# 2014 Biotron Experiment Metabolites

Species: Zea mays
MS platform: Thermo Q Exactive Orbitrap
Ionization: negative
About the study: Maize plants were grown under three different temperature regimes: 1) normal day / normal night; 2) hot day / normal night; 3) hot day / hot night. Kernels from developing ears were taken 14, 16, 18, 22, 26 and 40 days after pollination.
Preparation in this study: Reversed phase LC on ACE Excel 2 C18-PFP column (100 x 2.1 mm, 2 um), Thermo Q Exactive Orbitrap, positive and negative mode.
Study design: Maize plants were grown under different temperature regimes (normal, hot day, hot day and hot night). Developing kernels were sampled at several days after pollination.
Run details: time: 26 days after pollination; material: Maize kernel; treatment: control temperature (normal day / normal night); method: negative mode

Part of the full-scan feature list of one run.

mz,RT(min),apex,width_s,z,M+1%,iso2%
465.3044,15.64,4.1e4,15,1,34,-
672.4702,15.65,3.4e4,52,-,-,-
140.9861,15.66,1.9e5,4,-,-,-
142.9816,15.66,1.6e5,8,-,-,-
326.2697,15.68,5.4e4,5,-,-,-
621.4361,15.70,5.7e4,11,1,40,-
140.9861,15.72,1.8e5,4,-,-,-
926.5111,15.72,9.7e4,19,-,-,-
98.9553,15.73,1.1e5,2,-,-,-
112.9723,15.74,8.0e4,9,-,-,-
113.0179,15.74,4.5e4,13,-,-,-
927.5151,15.75,3.6e4,14,-,-,-
112.9544,15.77,4.5e4,4,-,-,-
101.0240,15.78,6.3e4,18,-,-,-
909.5023,15.79,6.1e4,12,-,-,-
859.5246,15.80,2.6e5,19,1,25,-
140.9861,15.80,1.9e5,7,-,-,-
100.9607,15.80,1.3e5,17,-,-,-
326.2334,15.80,4.7e4,5,-,-,-
910.5047,15.81,3.9e4,9,1,42,-
925.5089,15.81,2.0e5,19,-,-,-
113.0170,15.81,4.5e4,5,-,-,-
993.4931,15.84,3.7e4,12,-,-,-
239.0597,15.85,8.1e4,7,-,-,-
313.0784,15.85,4.7e4,7,1,23,-
140.9861,15.86,1.9e5,2,-,-,-
271.2275,15.87,6.4e4,32,-,-,-
113.0181,15.87,3.5e4,3,-,-,-
813.5288,15.87,2.0e5,48,-,-,-
712.5314,15.88,1.2e5,11,1,40,-
748.5187,15.88,8.9e4,50,-,-,-
112.9539,15.88,4.4e4,7,-,-,-
826.5302,15.89,1.8e5,9,1,45,-
98.9553,15.89,1.3e5,15,-,-,-
814.5312,15.89,1.0e5,38,-,-,-
140.9861,15.89,2.1e5,6,-,-,-
142.9817,15.91,1.6e5,27,-,-,-
426.9236,15.92,4.8e4,37,-,-,-
749.5200,15.92,4.0e4,14,-,-,-
113.0170,15.93,4.6e4,3,-,-,-
